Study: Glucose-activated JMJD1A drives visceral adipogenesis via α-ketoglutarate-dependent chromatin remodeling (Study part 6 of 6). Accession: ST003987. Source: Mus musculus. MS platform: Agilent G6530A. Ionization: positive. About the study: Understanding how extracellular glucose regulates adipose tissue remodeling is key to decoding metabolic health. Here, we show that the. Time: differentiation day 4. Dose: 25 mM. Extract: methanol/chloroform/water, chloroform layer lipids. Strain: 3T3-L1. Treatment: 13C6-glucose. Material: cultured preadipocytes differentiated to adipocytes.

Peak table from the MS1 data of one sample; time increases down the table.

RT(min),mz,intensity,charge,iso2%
5.60,139.118,2.8e2,-,-
5.61,109.073,3.3e2,-,-
5.61,184.072,3.0e2,-,-
5.62,555.286,4.8e2,-,-
5.62,122.095,2.8e2,-,-
5.64,130.086,7.6e2,-,-
5.66,107.070,4.8e2,-,-
5.67,363.285,3.9e2,-,-
5.67,247.223,2.8e2,-,-
5.68,581.307,3.3e2,-,-
5.69,452.277,8.1e2,1,-
5.69,284.293,3.4e2,-,-
5.69,237.183,3.2e2,-,-
5.69,178.122,2.7e2,-,-
5.70,252.188,7.9e2,-,-
5.70,134.080,3.2e2,-,-
5.70,362.340,2.8e2,-,-
5.71,111.092,5.4e2,-,-
5.71,298.270,3.3e2,-,-
5.71,150.026,2.9e2,-,-
5.72,113.131,4.0e2,-,-
5.72,854.059,3.8e2,-,-
5.72,924.011,3.5e2,-,-
5.72,261.146,2.9e2,-,-
5.72,420.237,2.8e2,-,-
5.74,367.238,1.0e3,-,-
5.74,187.127,5.1e2,-,-
5.74,368.236,3.0e2,-,-
5.75,130.091,5.8e2,-,-
5.75,112.077,4.9e2,-,-
5.75,123.053,4.0e2,-,-
5.76,472.437,2.8e2,-,-
5.77,219.175,3.5e2,-,-
5.77,101.068,3.2e2,-,-
5.78,482.321,5.0e2,-,-
5.78,101.064,2.9e2,-,-
5.78,163.132,2.8e2,-,-
5.78,129.058,2.8e2,-,-
5.79,417.335,4.2e2,-,-
5.80,252.189,7.0e2,-,-
5.82,414.302,5.6e2,-,-
5.82,581.306,5.2e2,1,-
5.82,253.187,3.0e2,-,-
5.83,365.359,4.2e2,-,-
5.83,227.200,2.9e2,-,-
5.85,372.253,5.6e2,1,-
5.85,296.241,5.3e2,-,-
5.85,255.232,3.8e2,-,-
5.85,116.109,2.8e2,-,-
5.85,209.196,2.8e2,-,-
5.86,237.180,3.4e2,-,-
5.87,358.241,9.4e2,-,-
5.87,455.287,6.5e2,-,-
5.87,183.089,4.6e2,-,-
5.88,109.101,3.8e2,-,-
5.89,369.123,9.5e2,1,-
5.89,122.094,3.3e2,-,-
5.90,568.337,2.8e2,-,-
5.91,112.077,3.9e2,-,-
5.92,297.083,5.5e2,-,-
5.92,544.341,4.0e2,-,-
5.92,520.335,3.6e2,-,-
5.92,185.114,3.2e2,-,-
5.92,580.412,2.8e2,-,-
5.93,223.064,4.6e2,-,-
5.93,470.850,4.6e2,-,-
5.93,580.418,2.8e2,2,-
5.95,372.257,5.1e2,1,-
5.95,241.213,4.1e2,-,-
5.96,536.390,9.1e2,2,-
5.96,558.403,6.9e2,1,-
5.96,252.186,6.8e2,-,-
5.96,296.243,5.0e2,-,-
5.96,387.275,4.2e2,-,-
5.97,144.102,2.7e2,-,-
5.98,125.070,3.0e2,-,-
5.98,155.106,2.9e2,-,-
5.98,148.094,2.7e2,-,-
5.99,448.336,7.4e2,-,-
5.99,365.356,3.9e2,-,-
5.99,253.210,2.8e2,-,-
6.01,225.196,9.7e2,-,-
6.01,225.132,5.6e2,-,-
6.01,183.091,3.2e2,-,-
6.02,568.338,7.7e2,1,-
6.03,508.338,6.1e2,1,-
6.03,796.569,3.4e2,-,-
6.04,111.009,1.3e3,-,-
6.04,260.155,6.0e2,-,-
6.04,478.302,5.4e2,-,-
6.04,287.149,3.9e2,-,-
6.06,441.187,1.1e3,1,-
6.06,447.269,9.2e2,-,-
6.06,478.295,6.5e2,-,-
6.06,922.668,3.9e2,1,-
6.06,343.209,3.7e2,-,-
6.06,471.349,3.5e2,-,-
6.06,827.442,3.2e2,1,-
6.07,316.283,5.8e2,1,-
6.07,462.308,4.3e2,-,-
6.08,544.338,1.1e3,-,-
6.08,366.372,4.9e2,-,-
6.08,296.246,3.9e2,-,-
6.08,149.062,2.8e2,-,-
6.08,297.243,2.7e2,-,-
6.09,520.338,7.7e2,1,-
6.10,252.189,7.0e2,-,-
6.10,448.840,6.4e2,-,-
6.10,101.068,3.0e2,-,-
6.11,225.197,8.8e2,-,-
6.11,834.611,4.4e2,1,-
6.11,878.633,4.3e2,-,-
6.11,129.056,3.1e2,-,-
6.11,439.825,2.7e2,-,-
6.12,305.254,7.0e2,-,-
6.12,228.231,6.4e2,-,-
6.12,214.252,6.3e2,-,-
6.12,426.325,6.2e2,2,-
6.12,177.112,3.8e2,-,-
6.12,227.200,3.4e2,-,-
6.13,142.121,3.6e2,-,-
6.13,387.277,3.5e2,-,-
6.14,123.053,2.9e2,-,-
6.16,515.380,3.1e2,-,-
6.16,132.103,3.0e2,-,-
6.16,219.175,2.9e2,-,-
6.17,244.206,9.3e2,-,-
6.17,790.583,2.9e2,-,-
6.18,297.244,3.6e2,-,-
6.18,245.209,3.0e2,-,-
6.18,283.259,2.9e2,-,-
6.19,101.063,3.3e2,-,-
6.19,609.285,2.8e2,-,-
6.20,508.339,1.1e3,1,-
6.20,365.360,3.8e2,-,-
6.21,130.160,8.5e2,-,-
6.21,471.349,3.0e2,-,-
6.22,155.108,3.4e2,-,-
6.22,163.133,3.3e2,-,-
6.22,115.077,3.2e2,-,-
6.22,499.346,2.9e2,-,-
6.23,448.331,7.7e2,-,-
6.23,130.087,6.1e2,-,-
6.23,185.119,4.0e2,-,-
6.24,400.340,8.3e2,1,-
6.24,372.252,5.1e2,-,-
6.24,269.218,4.5e2,-,-
6.24,436.283,3.8e2,-,-
6.24,130.050,3.5e2,-,-
6.24,600.468,3.4e2,-,-
6.24,142.121,3.0e2,-,-
6.24,514.885,2.7e2,-,-
6.25,100.111,5.9e2,-,-
6.25,405.237,3.8e2,-,-
6.25,281.249,3.1e2,-,-
6.25,207.163,2.8e2,-,-
6.27,117.070,1.3e3,-,-
6.27,570.351,9.1e2,1,-
6.27,414.305,6.1e2,-,-
6.27,183.090,3.2e2,-,-
6.27,259.154,2.9e2,-,-
6.27,426.320,2.8e2,-,-
6.27,134.083,2.7e2,-,-
6.28,116.109,3.7e2,-,-
6.28,174.126,3.1e2,-,-
6.29,556.441,4.0e2,-,-
6.29,168.037,3.2e2,-,-
6.29,111.047,3.2e2,-,-
6.30,466.295,2.9e2,-,-
6.31,924.013,3.6e2,-,-
6.32,112.080,3.9e2,-,-
6.32,512.410,3.7e2,-,-
6.32,454.291,3.6e2,1,-
6.32,301.220,3.2e2,-,-
6.32,125.066,3.1e2,-,-
6.33,130.160,9.8e2,-,-
6.33,228.231,8.8e2,-,-
6.33,301.215,3.3e2,-,-
6.34,101.067,3.3e2,-,-
6.34,239.152,3.0e2,-,-
6.34,158.082,2.8e2,-,-
6.35,241.214,3.4e2,-,-
6.35,280.159,3.1e2,-,-
6.37,174.127,7.7e2,-,-
6.37,133.087,3.7e2,-,-
6.38,546.355,5.3e2,1,-
6.38,583.323,5.1e2,-,-
6.38,526.312,4.6e2,-,-
6.38,144.106,3.1e2,-,-
6.38,269.244,2.8e2,-,-
6.39,502.357,1.1e3,-,-
6.39,505.371,5.1e2,-,-
6.39,468.386,4.4e2,1,-
6.39,508.319,3.6e2,-,-
6.39,746.559,3.1e2,1,-
6.39,104.108,2.8e2,-,-
6.39,521.338,2.7e2,-,-
6.40,300.288,1.0e3,-,-
6.40,518.319,1.0e3,1,-
6.40,503.360,8.9e2,-,-
6.40,127.112,7.0e2,-,-
6.40,504.362,6.9e2,-,-
6.40,282.276,5.0e2,-,-
6.40,295.171,3.6e2,-,-
6.41,478.332,3.8e2,-,-
6.41,702.532,3.6e2,1,-
6.41,207.160,3.5e2,-,-
6.41,515.309,3.4e2,-,-
6.41,147.065,2.9e2,-,-
6.42,524.351,7.1e2,-,-
6.42,312.325,5.5e2,-,-
6.42,525.359,5.0e2,-,-
6.42,311.308,3.7e2,-,-
6.44,392.288,5.0e2,-,-
6.44,424.362,4.6e2,-,-
6.45,252.186,7.6e2,-,-
6.45,448.289,5.5e2,-,-
6.45,283.207,4.2e2,-,-
6.45,424.283,4.2e2,-,-
6.45,269.101,4.2e2,-,-
6.45,320.202,3.7e2,-,-
6.45,658.503,3.6e2,1,-
6.45,427.373,2.9e2,-,-
6.45,114.094,2.8e2,-,-
6.45,425.363,2.7e2,-,-
6.46,426.359,3.8e2,-,-
6.48,187.130,7.1e2,-,-
6.48,457.302,6.1e2,-,-
6.49,298.272,1.0e3,-,-
6.49,285.236,5.6e2,-,-
6.49,476.273,4.4e2,-,-
6.49,458.305,3.5e2,-,-
6.49,141.117,3.0e2,-,-
6.49,924.005,2.8e2,-,-
6.50,457.298,6.5e2,-,-
6.50,380.336,5.6e2,-,-
6.50,105.068,5.3e2,-,-
6.50,361.218,3.6e2,-,-
6.51,614.481,6.3e2,-,-
6.51,168.122,4.0e2,-,-
6.52,122.096,3.3e2,-,-
6.53,480.307,9.5e2,-,-
6.53,330.167,2.8e2,-,-
6.54,111.091,6.4e2,-,-
6.54,284.293,3.7e2,-,-
6.54,185.114,3.3e2,-,-
6.55,127.085,3.9e2,-,-
6.56,570.454,6.3e2,1,-
6.56,155.108,4.8e2,-,-
6.56,107.071,4.3e2,-,-
6.56,312.323,4.0e2,-,-
6.56,168.036,3.4e2,-,-
6.58,139.003,9.7e2,-,-
6.58,280.163,4.8e2,-,-
6.58,237.183,4.1e2,-,-
6.58,477.358,3.5e2,-,-
6.58,253.213,3.2e2,-,-
6.58,282.276,2.9e2,-,-
6.58,111.009,2.8e2,-,-
6.58,340.393,2.8e2,-,-
6.59,157.013,1.2e3,-,-
6.59,525.363,7.3e2,-,-
6.59,336.310,5.7e2,1,-
6.59,319.282,5.2e2,-,-
6.59,213.077,4.6e2,-,-
6.59,228.271,3.3e2,-,-
6.59,320.281,3.1e2,-,-
6.59,185.076,2.9e2,-,-
6.60,306.263,6.4e2,-,-
6.60,372.257,6.0e2,-,-
6.60,289.271,5.4e2,-,-
6.60,346.274,4.8e2,-,-
6.60,344.220,4.8e2,-,-
6.61,303.252,1.1e3,-,-
6.61,285.242,1.0e3,-,-
6.61,109.101,5.4e2,-,-
6.61,283.263,4.6e2,-,-
6.61,401.288,3.4e2,-,-
6.62,344.262,1.0e3,-,-
6.62,526.430,7.6e2,-,-
6.62,402.357,7.4e2,1,-
6.62,396.350,4.5e2,-,-
6.62,207.158,4.2e2,-,-
6.62,117.093,3.1e2,-,-
6.62,281.247,2.8e2,-,-
6.63,344.258,8.1e2,-,-
6.63,225.133,5.8e2,-,-
6.63,101.066,3.9e2,-,-
6.63,241.213,3.5e2,-,-
6.63,288.252,3.0e2,-,-
6.64,280.160,4.2e2,-,-
6.64,924.012,3.6e2,-,-
6.64,525.360,3.5e2,-,-
6.64,127.087,3.4e2,-,-
6.65,275.258,1.2e3,-,-
6.65,321.206,9.7e2,1,-
6.65,365.357,5.0e2,-,-
6.65,361.225,4.0e2,-,-
6.65,134.079,3.0e2,-,-
6.66,127.111,5.6e2,-,-
6.66,483.319,4.8e2,-,-
6.66,113.131,4.2e2,-,-
6.66,482.316,2.8e2,-,-
6.66,209.083,2.7e2,-,-
6.68,101.071,2.7e2,-,-
6.69,119.087,8.6e2,-,-
6.70,336.324,4.6e2,-,-
6.70,114.106,3.3e2,-,-
6.72,168.124,3.6e2,-,-
6.72,253.183,3.2e2,-,-
6.73,481.336,1.1e3,-,-
6.73,187.128,6.2e2,-,-
6.73,414.305,5.6e2,-,-
6.73,199.170,4.3e2,-,-
6.74,130.088,5.9e2,-,-
6.74,366.371,5.6e2,-,-
6.74,112.076,4.4e2,-,-
6.74,371.101,4.0e2,-,-
6.74,115.076,3.2e2,-,-
6.74,223.063,3.0e2,-,-
6.74,303.232,2.9e2,-,-
6.74,148.100,2.7e2,-,-
6.75,438.377,9.4e2,-,-
6.75,269.217,4.9e2,-,-
6.75,101.066,3.3e2,-,-
6.76,854.060,3.6e2,-,-
6.76,239.149,3.4e2,-,-
6.76,116.107,3.3e2,-,-
6.76,123.051,3.2e2,-,-
6.77,514.364,3.5e2,-,-
6.77,242.246,2.7e2,-,-
6.79,389.269,2.8e2,-,-
6.80,556.396,8.9e2,1,-
6.80,252.187,8.5e2,-,-
6.80,124.094,3.8e2,-,-
6.81,311.257,1.2e3,1,-
6.81,349.303,9.8e2,-,-
6.81,375.301,8.4e2,-,-
6.81,255.231,7.8e2,-,-
6.81,314.266,6.5e2,-,-
6.81,371.295,5.1e2,-,-
6.81,448.290,4.1e2,-,-
6.81,351.247,3.6e2,-,-
6.81,374.302,3.1e2,-,-
6.81,352.320,2.9e2,-,-
6.82,339.344,5.3e2,-,-
6.82,102.128,3.3e2,-,-
6.82,672.527,3.0e2,-,-
6.82,278.209,2.8e2,-,-
6.83,440.309,1.2e3,1,-
6.83,199.169,4.6e2,-,-
6.83,460.279,4.2e2,1,-
6.83,219.174,3.1e2,-,-
6.83,114.107,2.8e2,-,-
6.83,114.094,2.7e2,-,-
6.84,875.589,6.5e2,1,-
6.84,312.327,4.8e2,-,-
6.84,522.350,3.4e2,-,-
6.85,386.271,1.3e3,-,-
6.85,327.232,3.8e2,1,-
6.85,130.089,3.5e2,-,-
6.85,109.075,3.2e2,-,-
6.86,252.190,6.7e2,-,-
6.86,628.498,4.8e2,1,-
6.86,315.232,3.4e2,-,-
6.87,468.309,1.2e3,1,-
6.87,179.071,6.1e2,-,-
6.87,296.245,4.8e2,-,-
6.87,343.153,3.4e2,-,-
6.89,508.373,1.1e3,1,-
6.89,507.356,4.3e2,-,-
6.89,209.200,3.3e2,-,-
6.89,420.233,3.2e2,-,-
6.89,185.078,2.9e2,-,-
6.90,248.163,3.7e2,-,-
6.90,161.057,2.9e2,-,-
6.91,350.324,4.9e2,-,-
6.91,163.133,3.7e2,-,-
6.91,367.371,2.8e2,-,-
6.92,344.312,7.8e2,1,-
6.92,584.468,5.0e2,1,-
6.92,406.214,3.1e2,-,-
6.93,536.370,4.6e2,-,-
6.93,111.090,4.6e2,-,-
6.93,401.286,4.5e2,-,-
6.93,269.243,2.9e2,-,-
6.94,282.275,6.4e2,-,-
6.94,312.324,6.0e2,1,-
6.95,102.128,3.9e2,-,-
6.96,117.100,2.8e2,-,-
6.97,540.445,6.3e2,1,-
6.97,107.070,6.3e2,-,-
6.97,185.119,2.8e2,-,-
6.98,317.267,7.5e2,-,-
6.98,242.247,5.6e2,-,-
6.98,320.274,4.2e2,-,-
6.98,283.268,3.8e2,-,-
6.98,302.269,3.8e2,-,-
6.98,207.161,3.2e2,-,-
6.98,486.293,2.8e2,-,-
